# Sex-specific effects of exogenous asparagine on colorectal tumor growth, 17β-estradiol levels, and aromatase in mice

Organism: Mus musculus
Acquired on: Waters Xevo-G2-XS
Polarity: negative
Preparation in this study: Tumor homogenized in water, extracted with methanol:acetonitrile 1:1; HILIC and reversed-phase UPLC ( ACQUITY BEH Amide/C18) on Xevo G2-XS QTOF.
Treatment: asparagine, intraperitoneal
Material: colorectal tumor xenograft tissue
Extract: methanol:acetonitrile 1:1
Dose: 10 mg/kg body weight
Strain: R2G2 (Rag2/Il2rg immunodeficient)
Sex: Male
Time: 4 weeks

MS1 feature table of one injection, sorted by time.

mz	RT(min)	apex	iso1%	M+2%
913.658	0.49	1.1e3	-	-
761.046	0.49	9.5e2	-	-
1058.079	0.49	9.1e2	-	-
703.548	0.49	9.2e3	41	-
691.547	0.49	9.1e3	42	-
645.506	0.49	6.1e3	47	-
711.517	0.49	5.9e3	53	-
713.530	0.49	5.4e3	41	-
253.215	0.49	5.2e3	-	-
701.531	0.49	5.2e3	-	-
671.522	0.49	5.1e3	-	-
641.089	0.49	4.6e3	44	35
699.518	0.49	4.5e3	-	-
557.104	0.49	4.5e3	37	-
781.077	0.49	3.5e3	53	34
713.124	0.49	3.2e3	51	61
660.488	0.49	2.7e3	-	-
762.069	0.49	2.6e3	-	-
725.167	0.49	2.6e3	57	43
725.528	0.49	2.4e3	59	-
727.545	0.49	2.2e3	-	-
688.050	0.49	2.2e3	-	-
651.148	0.49	2.1e3	46	-
759.044	0.49	1.9e3	-	-
706.563	0.49	1.8e3	-	-
723.519	0.49	1.8e3	-	-
573.328	0.49	1.6e3	-	-
708.579	0.49	1.6e3	-	-
617.073	0.49	1.6e3	52	-
215.927	0.49	1.5e3	-	-
84.950	0.49	1.4e3	-	-
301.991	0.49	1.4e3	-	-
718.567	0.49	1.1e3	-	-
684.040	0.49	1.1e3	-	-
733.500	0.49	1.1e3	-	-
859.078	0.49	1.0e3	-	-
777.056	0.49	1.0e3	-	-
422.974	0.49	9.8e2	-	-
701.060	0.50	8.5e3	46	-
192.988	0.50	7.6e3	-	-
